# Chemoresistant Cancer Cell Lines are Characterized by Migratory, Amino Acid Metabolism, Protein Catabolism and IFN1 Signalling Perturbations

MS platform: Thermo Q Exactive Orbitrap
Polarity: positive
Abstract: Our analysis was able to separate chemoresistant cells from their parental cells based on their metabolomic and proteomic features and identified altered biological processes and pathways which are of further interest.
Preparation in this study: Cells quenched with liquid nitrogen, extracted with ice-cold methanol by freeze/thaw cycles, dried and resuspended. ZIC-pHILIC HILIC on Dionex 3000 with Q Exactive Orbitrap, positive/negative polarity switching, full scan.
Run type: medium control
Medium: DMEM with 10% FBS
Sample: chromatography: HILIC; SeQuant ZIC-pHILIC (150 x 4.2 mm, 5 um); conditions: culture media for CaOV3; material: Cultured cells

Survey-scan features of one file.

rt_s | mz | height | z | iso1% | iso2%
482 | 145.0046 | 2.0e6 | - | - | -
483 | 283.1038 | 2.9e6 | - | - | -
483 | 144.9630 | 2.4e6 | - | - | -
483 | 151.0617 | 2.1e6 | - | - | -
483 | 146.9612 | 1.2e6 | - | - | -
483 | 333.8114 | 8.7e5 | - | - | -
484 | 146.9962 | 1.2e6 | - | - | -
484 | 424.7419 | 7.5e5 | - | - | -
485 | 410.1380 | 2.5e6 | - | - | -
486 | 141.1136 | 2.6e6 | - | - | -
486 | 701.4918 | 6.9e5 | - | - | -
486 | 252.1231 | 6.8e5 | - | - | -
487 | 356.2791 | 1.1e6 | - | - | -
487 | 227.6770 | 1.0e6 | - | - | -
487 | 147.0028 | 1.0e6 | - | - | -
487 | 229.0819 | 7.8e5 | - | - | -
488 | 206.0811 | 3.4e6 | - | - | -
488 | 403.1288 | 1.0e6 | - | - | -
488 | 411.1407 | 6.8e5 | - | - | -
489 | 162.0549 | 7.2e5 | - | - | -
490 | 144.9380 | 1.5e6 | - | - | -
490 | 279.1592 | 7.8e5 | - | - | -
490 | 146.9572 | 6.5e5 | - | - | -
491 | 164.0920 | 3.0e6 | - | - | -
491 | 142.0862 | 1.0e6 | - | - | -
491 | 147.0271 | 7.6e5 | - | - | -
492 | 144.1032 | 6.9e5 | - | - | -
493 | 480.8994 | 9.3e5 | - | - | -
493 | 246.8761 | 8.7e5 | - | - | -
493 | 353.0931 | 8.4e5 | - | - | -
494 | 300.2042 | 1.1e6 | - | - | -
495 | 255.0974 | 6.5e5 | - | - | -
496 | 227.0638 | 9.4e5 | - | - | -
497 | 116.0708 | 1.1e6 | - | - | -
498 | 154.0499 | 1.4e6 | - | - | -
498 | 351.2503 | 9.1e5 | - | - | -
498 | 138.0662 | 7.0e5 | - | - | -
499 | 175.1192 | 9.0e5 | - | - | -
499 | 130.0498 | 8.1e5 | - | - | -
499 | 250.0509 | 6.8e5 | - | - | -
499 | 232.1907 | 6.7e5 | - | - | -
499 | 165.0581 | 6.7e5 | - | - | -
500 | 112.0870 | 3.8e6 | - | - | -
500 | 237.1080 | 1.1e6 | - | - | -
500 | 202.1804 | 6.7e5 | - | - | -
501 | 228.2448 | 1.6e6 | - | - | -
502 | 202.0711 | 9.9e5 | - | - | -
502 | 114.0551 | 7.4e5 | - | - | -
502 | 467.1961 | 3.7e6 | 1 | 32 | -
502 | 186.1125 | 3.3e6 | - | - | -
502 | 150.1125 | 1.8e6 | - | - | -
502 | 268.1040 | 1.6e6 | - | - | -
502 | 222.0874 | 9.7e5 | - | - | -
502 | 228.3068 | 8.4e5 | - | - | -
502 | 293.1131 | 7.3e5 | - | - | -
503 | 440.1488 | 4.0e6 | 1 | 19 | -
503 | 303.0336 | 1.3e6 | - | - | -
504 | 228.2317 | 7.2e5 | - | - | -
505 | 197.1286 | 2.6e6 | - | - | -
505 | 145.0028 | 2.4e6 | - | - | -
505 | 244.0979 | 1.6e6 | - | - | -
505 | 586.1861 | 1.4e6 | - | - | -
505 | 147.0002 | 1.1e6 | - | - | -
505 | 146.9567 | 8.2e5 | - | - | -
505 | 158.0814 | 7.2e5 | - | - | -
506 | 475.3262 | 7.9e5 | - | - | -
507 | 251.0775 | 3.6e6 | - | - | -
508 | 301.0357 | 2.8e6 | - | - | -
508 | 165.0582 | 9.2e5 | - | - | -
508 | 190.1075 | 7.3e5 | - | - | -
509 | 202.1075 | 1.9e6 | - | - | -
509 | 137.0460 | 1.9e6 | - | - | -
509 | 300.2043 | 1.5e6 | - | - | -
509 | 594.2096 | 1.4e6 | - | - | -
509 | 231.1340 | 1.1e6 | - | - | -
509 | 198.0781 | 8.8e5 | - | - | -
510 | 144.9665 | 2.5e6 | - | - | -
510 | 257.1130 | 1.5e6 | - | - | -
510 | 194.0845 | 1.5e6 | - | - | -
510 | 147.0022 | 1.1e6 | - | - | -
510 | 218.1024 | 1.0e6 | - | - | -
510 | 305.1246 | 9.6e5 | - | - | -
510 | 267.1737 | 8.8e5 | - | - | -
510 | 788.6144 | 6.7e5 | - | - | -
511 | 144.9638 | 2.6e6 | - | - | -
512 | 441.2265 | 1.7e6 | - | - | -
512 | 433.2035 | 2.4e6 | - | - | -
512 | 443.2245 | 2.0e6 | - | - | -
512 | 596.2083 | 1.8e6 | - | - | -
512 | 246.1140 | 1.0e6 | - | - | -
512 | 134.0271 | 9.8e5 | - | - | -
512 | 184.0970 | 8.1e5 | - | - | -
513 | 230.2755 | 3.0e6 | - | - | -
513 | 90.0550 | 8.2e5 | - | - | -
513 | 147.0847 | 7.0e5 | - | - | -
513 | 145.0079 | 6.9e5 | - | - | -
514 | 132.0655 | 1.9e6 | - | - | -
514 | 523.2228 | 1.5e6 | - | - | -
514 | 128.0528 | 8.0e5 | - | - | -
514 | 153.8596 | 7.7e5 | - | - | -
